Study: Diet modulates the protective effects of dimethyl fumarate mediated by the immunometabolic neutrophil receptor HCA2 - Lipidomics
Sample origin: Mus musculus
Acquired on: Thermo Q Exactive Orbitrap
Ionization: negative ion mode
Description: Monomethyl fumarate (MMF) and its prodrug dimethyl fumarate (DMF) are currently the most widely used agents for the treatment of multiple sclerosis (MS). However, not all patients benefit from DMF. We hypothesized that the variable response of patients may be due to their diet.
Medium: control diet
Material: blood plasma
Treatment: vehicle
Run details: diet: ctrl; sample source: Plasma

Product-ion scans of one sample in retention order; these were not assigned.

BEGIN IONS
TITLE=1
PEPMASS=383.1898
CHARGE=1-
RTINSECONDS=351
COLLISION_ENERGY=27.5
383.190 999
116.930 472
99.927 181
115.922 104
371.189 64
339.199 43
100.935 37
353.178 32
117.938 20
84.939 19
END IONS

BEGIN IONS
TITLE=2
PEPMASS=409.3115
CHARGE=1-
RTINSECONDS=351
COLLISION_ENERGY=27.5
409.311 999
91.975 19
254.829 13
167.949 12
51.035 8
END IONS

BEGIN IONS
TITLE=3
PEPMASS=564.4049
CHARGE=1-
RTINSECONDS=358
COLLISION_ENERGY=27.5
339.327 999
91.978 82
564.402 74
91.972 68
224.070 62
339.370 50
234.010 36
289.818 35
352.745 34
120.960 33
END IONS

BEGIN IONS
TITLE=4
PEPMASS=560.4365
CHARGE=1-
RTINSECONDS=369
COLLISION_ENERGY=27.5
560.436 999
91.977 120
381.274 40
159.889 39
142.910 39
63.887 37
117.914 36
55.045 32
END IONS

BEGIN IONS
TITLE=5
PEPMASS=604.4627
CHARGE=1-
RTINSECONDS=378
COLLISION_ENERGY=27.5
604.463 999
350.237 77
91.976 50
388.335 17
131.838 16
51.995 15
55.932 12
END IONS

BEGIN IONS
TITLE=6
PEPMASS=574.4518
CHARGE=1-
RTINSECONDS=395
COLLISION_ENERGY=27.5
574.451 999
91.976 32
162.891 12
192.175 12
63.072 10
END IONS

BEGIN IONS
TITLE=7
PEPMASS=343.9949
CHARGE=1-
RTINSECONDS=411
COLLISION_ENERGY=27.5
300.005 999
343.997 517
256.016 403
91.973 294
227.984 179
91.979 168
103.921 145
326.155 118
104.929 117
223.169 111
END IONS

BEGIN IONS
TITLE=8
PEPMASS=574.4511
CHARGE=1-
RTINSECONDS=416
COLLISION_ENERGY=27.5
574.451 999
91.975 100
369.220 42
470.945 40
506.766 35
340.378 35
338.419 34
116.075 32
75.925 32
END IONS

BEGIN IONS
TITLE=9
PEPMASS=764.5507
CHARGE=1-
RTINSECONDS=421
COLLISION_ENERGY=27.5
764.551 999
279.233 689
277.218 233
91.975 121
84.954 46
303.232 45
681.404 34
392.479 32
168.044 30
294.917 29
END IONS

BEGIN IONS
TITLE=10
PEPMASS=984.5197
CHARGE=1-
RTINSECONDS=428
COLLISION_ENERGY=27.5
112.987 999
91.976 451
334.996 98
853.302 92
121.901 82
77.894 77
END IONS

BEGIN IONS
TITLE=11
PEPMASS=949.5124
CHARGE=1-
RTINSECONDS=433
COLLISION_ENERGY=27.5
112.987 999
91.973 376
91.980 88
762.549 70
882.920 59
333.122 57
131.148 56
349.229 55
END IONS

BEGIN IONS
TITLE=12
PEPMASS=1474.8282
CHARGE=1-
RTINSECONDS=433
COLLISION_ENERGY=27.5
1022.656 999
405.150 770
536.214 660
759.753 598
196.783 593
133.084 591
179.057 578
END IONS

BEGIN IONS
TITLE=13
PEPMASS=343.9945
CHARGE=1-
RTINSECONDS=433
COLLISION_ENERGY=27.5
300.005 999
343.995 490
256.015 409
91.975 211
103.921 190
227.984 151
163.010 132
90.876 102
59.965 92
END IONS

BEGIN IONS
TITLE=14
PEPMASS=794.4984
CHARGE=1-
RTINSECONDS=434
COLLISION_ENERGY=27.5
303.233 999
91.974 405
253.219 382
259.244 153
244.130 125
315.980 112
67.887 99
END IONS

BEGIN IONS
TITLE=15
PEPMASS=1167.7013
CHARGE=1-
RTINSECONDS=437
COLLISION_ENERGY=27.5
91.973 999
306.082 466
91.979 406
168.963 272
588.572 262
299.343 245
120.133 212
END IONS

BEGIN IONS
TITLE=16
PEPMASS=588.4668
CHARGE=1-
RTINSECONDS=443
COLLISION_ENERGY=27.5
588.467 999
91.979 25
170.873 23
91.972 19
126.883 16
177.080 9
217.862 9
150.914 9
120.047 8
END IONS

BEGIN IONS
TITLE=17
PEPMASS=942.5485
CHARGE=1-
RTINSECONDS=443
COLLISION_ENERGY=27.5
112.987 999
91.973 74
91.978 71
553.020 46
384.098 40
256.850 37
505.191 35
341.857 35
207.941 35
204.129 33
END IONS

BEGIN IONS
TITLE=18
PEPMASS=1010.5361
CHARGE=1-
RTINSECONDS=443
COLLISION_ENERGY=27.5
112.987 999
91.974 217
855.540 60
527.410 55
531.648 50
343.301 49
361.744 49
84.055 42
195.901 42
END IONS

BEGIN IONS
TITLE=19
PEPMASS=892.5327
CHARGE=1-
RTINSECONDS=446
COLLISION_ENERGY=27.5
112.987 999
91.972 130
91.978 94
237.194 57
601.869 56
560.585 56
528.012 55
154.032 54
395.701 53
429.211 52
END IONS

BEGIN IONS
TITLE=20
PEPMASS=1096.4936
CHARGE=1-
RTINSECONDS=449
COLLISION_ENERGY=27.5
112.987 999
91.976 627
180.975 201
248.960 129
230.221 107
1038.958 103
204.789 102
END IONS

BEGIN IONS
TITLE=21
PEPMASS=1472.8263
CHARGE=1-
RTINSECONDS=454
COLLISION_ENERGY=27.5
306.084 999
1197.148 611
1279.405 605
250.184 581
945.342 551
104.003 518
172.920 454
END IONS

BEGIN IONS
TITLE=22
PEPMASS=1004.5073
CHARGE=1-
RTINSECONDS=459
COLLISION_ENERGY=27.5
112.987 999
91.973 219
91.979 116
180.974 68
664.781 57
405.441 54
605.649 54
END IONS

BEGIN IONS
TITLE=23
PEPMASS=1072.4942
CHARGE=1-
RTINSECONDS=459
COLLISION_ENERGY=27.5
112.987 999
91.972 264
91.979 178
686.507 116
248.960 114
378.753 114
180.974 114
337.176 104
238.216 101
273.223 98
END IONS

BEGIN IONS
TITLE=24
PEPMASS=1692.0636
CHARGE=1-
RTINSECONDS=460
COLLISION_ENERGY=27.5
925.194 999
1160.060 978
591.669 913
395.040 872
631.540 836
260.701 700
224.216 683
228.387 641
218.438 620
179.080 583
END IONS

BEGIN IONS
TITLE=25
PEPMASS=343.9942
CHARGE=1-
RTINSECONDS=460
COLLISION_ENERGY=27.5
300.005 999
343.994 557
256.014 479
91.977 378
227.985 328
158.963 260
71.889 195
END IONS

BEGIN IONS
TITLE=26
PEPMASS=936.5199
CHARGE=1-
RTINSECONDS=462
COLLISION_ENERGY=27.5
112.987 999
91.973 163
612.185 53
208.772 52
279.773 47
78.101 42
END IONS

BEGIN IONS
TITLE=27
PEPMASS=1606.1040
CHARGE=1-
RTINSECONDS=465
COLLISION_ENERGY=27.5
279.233 999
303.234 603
740.525 346
253.218 267
790.541 266
613.801 160
670.063 148
1503.953 147
325.641 144
793.387 138
END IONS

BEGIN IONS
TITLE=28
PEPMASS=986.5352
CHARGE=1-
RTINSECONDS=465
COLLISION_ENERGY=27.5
112.987 999
91.973 132
91.979 43
214.943 37
892.267 33
264.720 33
504.527 31
169.838 31
END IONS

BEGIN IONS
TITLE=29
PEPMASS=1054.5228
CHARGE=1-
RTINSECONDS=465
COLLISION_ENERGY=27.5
112.987 999
91.973 132
180.974 100
433.039 63
901.262 62
263.108 58
418.979 57
193.079 54
134.954 52
END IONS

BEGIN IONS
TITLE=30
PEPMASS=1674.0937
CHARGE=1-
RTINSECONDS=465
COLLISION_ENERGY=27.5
303.232 999
529.027 806
279.233 778
424.908 715
267.856 687
248.465 658
296.032 631
378.612 628
249.992 551
255.170 539
END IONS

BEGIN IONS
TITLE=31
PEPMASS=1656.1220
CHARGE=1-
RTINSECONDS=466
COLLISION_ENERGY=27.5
303.233 999
279.233 491
790.549 341
1322.664 245
1180.514 242
1127.643 199
1290.359 192
499.733 158
126.713 144
201.902 119
END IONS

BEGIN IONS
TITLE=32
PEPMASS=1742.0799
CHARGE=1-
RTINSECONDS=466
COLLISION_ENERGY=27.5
627.244 999
745.004 886
1730.833 823
643.653 767
816.783 719
1119.389 711
293.306 689
936.657 681
446.104 661
469.267 640
END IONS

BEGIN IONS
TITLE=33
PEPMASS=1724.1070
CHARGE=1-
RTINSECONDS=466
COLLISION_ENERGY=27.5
819.341 999
895.619 693
1102.356 683
453.819 675
286.639 668
514.064 646
236.196 621
248.666 538
226.324 479
163.592 425
END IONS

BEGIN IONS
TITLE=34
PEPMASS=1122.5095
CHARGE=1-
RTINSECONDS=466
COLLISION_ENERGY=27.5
112.987 999
91.975 443
180.975 150
730.490 121
248.962 116
378.376 109
282.352 107
158.130 107
212.021 98
278.050 93
END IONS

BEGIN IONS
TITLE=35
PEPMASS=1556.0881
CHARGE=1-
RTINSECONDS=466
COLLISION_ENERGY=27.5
279.233 999
886.128 330
1254.679 288
434.555 273
740.523 273
253.218 217
228.396 206
201.059 181
161.421 180
182.174 179
END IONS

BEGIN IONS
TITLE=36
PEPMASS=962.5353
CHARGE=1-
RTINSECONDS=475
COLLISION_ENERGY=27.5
112.987 999
91.974 184
279.233 47
540.678 47
917.539 45
288.190 43
367.021 42
132.972 40
305.960 38
END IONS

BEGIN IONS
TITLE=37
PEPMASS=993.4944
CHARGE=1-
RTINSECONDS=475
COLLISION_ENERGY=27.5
857.517 999
303.234 426
255.233 403
91.976 342
241.012 300
391.226 165
152.996 133
553.277 118
537.838 88
362.444 78
END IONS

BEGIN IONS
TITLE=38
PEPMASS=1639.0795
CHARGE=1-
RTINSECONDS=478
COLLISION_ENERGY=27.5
857.520 999
303.233 366
255.233 292
241.012 274
883.543 209
391.225 195
553.278 138
1515.477 98
1420.327 92
1433.929 89
END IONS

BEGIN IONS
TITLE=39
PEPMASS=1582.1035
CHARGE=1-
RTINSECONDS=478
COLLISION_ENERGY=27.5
279.233 999
277.217 220
766.540 198
740.527 148
253.219 135
499.334 124
294.482 97
201.078 91
116.201 66
119.840 65
END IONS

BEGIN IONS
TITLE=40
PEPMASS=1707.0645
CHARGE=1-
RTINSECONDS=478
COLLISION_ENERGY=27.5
857.522 999
858.531 866
303.233 775
412.539 547
780.287 531
255.233 503
581.687 420
248.018 417
192.365 329
165.866 325
END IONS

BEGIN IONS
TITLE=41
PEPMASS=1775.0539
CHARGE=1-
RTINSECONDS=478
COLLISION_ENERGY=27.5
857.520 999
858.529 717
241.012 462
883.536 392
855.081 380
741.501 344
534.448 342
386.875 339
593.153 333
502.200 291
END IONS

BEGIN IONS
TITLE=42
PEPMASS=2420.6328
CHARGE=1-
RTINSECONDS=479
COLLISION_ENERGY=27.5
857.520 999
883.543 489
2071.218 340
1092.938 250
601.637 228
257.445 216
426.374 202
253.856 181
192.421 154
181.129 152
END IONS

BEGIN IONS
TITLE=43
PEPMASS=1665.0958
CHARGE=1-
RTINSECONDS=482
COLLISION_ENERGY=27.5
883.533 999
281.248 241
303.232 220
241.013 147
1575.273 118
1466.654 111
579.293 105
326.831 80
321.503 78
422.344 76
END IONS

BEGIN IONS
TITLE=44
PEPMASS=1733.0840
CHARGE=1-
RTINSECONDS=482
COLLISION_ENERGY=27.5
883.536 999
884.542 576
281.249 354
1260.163 217
417.242 214
241.012 200
1075.472 179
766.690 150
482.982 124
304.233 121
END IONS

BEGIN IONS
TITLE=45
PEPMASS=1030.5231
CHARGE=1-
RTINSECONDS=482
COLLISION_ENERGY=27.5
112.987 999
91.976 365
513.402 69
507.908 67
225.064 63
END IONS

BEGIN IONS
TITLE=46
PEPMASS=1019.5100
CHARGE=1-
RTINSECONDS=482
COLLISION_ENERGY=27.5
883.532 999
281.248 443
303.235 405
241.012 286
91.978 280
91.972 246
1016.673 194
742.776 161
655.941 154
417.240 145
END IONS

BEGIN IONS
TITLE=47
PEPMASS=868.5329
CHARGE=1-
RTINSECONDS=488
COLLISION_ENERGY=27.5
112.987 999
91.975 485
849.446 142
727.448 121
386.751 116
374.442 110
733.053 109
614.007 109
271.189 108
144.133 106
END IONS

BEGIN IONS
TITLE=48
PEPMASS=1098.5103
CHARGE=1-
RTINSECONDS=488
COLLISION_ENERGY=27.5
112.987 999
91.975 541
180.974 182
368.124 120
1071.867 117
655.191 114
674.683 104
178.890 104
268.765 99
248.961 99
END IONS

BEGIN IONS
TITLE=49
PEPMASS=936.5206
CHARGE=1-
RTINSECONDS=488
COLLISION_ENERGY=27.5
112.987 999
91.974 722
231.101 165
73.934 160
END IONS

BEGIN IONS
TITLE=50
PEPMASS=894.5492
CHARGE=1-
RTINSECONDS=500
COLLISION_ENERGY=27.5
89.025 999
91.975 390
112.987 335
878.308 123
255.233 117
471.192 116
666.347 99
79.991 88
END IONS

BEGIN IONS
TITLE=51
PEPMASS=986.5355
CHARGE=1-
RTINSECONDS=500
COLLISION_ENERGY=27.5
112.987 999
91.973 161
148.812 40
138.014 38
274.772 36
84.101 36
END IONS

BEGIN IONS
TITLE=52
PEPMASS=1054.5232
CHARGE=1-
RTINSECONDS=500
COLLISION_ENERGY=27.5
112.987 999
91.973 415
91.979 249
809.290 137
1046.552 135
298.954 132
276.261 132
306.800 121
93.054 108
264.262 107
END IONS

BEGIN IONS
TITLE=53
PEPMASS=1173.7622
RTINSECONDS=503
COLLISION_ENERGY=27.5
1173.763 999
91.975 315
257.156 146
937.316 88
193.962 84
1003.938 78
532.298 78
87.089 65
82.022 60
END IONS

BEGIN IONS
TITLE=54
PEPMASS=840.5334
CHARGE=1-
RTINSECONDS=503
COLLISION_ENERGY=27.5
327.233 999
255.233 997
91.974 435
283.244 396
480.309 195
790.535 150
229.197 119
521.762 114
85.888 99
210.162 93
END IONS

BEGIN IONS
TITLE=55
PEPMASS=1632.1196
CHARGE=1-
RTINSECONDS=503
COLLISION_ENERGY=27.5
279.233 999
327.234 817
971.853 571
766.532 494
608.330 442
279.096 350
196.750 340
END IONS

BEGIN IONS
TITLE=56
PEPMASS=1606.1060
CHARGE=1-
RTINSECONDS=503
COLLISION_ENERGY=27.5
277.217 999
327.232 630
255.233 629
872.855 589
524.384 585
527.780 571
331.410 448
288.060 426
265.891 390
288.326 383
END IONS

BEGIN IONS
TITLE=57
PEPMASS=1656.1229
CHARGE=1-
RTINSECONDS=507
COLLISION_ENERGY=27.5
327.233 999
255.233 795
283.243 444
790.540 354
791.544 333
328.236 279
480.311 212
256.237 140
284.246 115
481.311 65
END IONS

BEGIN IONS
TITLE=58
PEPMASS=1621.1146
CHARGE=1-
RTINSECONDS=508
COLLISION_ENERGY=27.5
687.548 999
112.987 609
279.233 180
316.170 153
467.734 140
267.232 133
542.578 132
330.153 120
168.576 85
131.931 75
END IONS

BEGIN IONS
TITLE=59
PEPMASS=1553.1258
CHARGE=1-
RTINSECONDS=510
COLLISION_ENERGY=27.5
687.546 999
168.044 96
327.234 43
255.234 39
790.539 33
END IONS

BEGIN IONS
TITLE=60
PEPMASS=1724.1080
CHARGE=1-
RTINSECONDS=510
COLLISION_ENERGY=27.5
327.234 999
1712.807 978
1104.181 941
255.234 871
273.951 761
384.100 707
240.608 598
262.927 576
162.023 508
173.041 460
END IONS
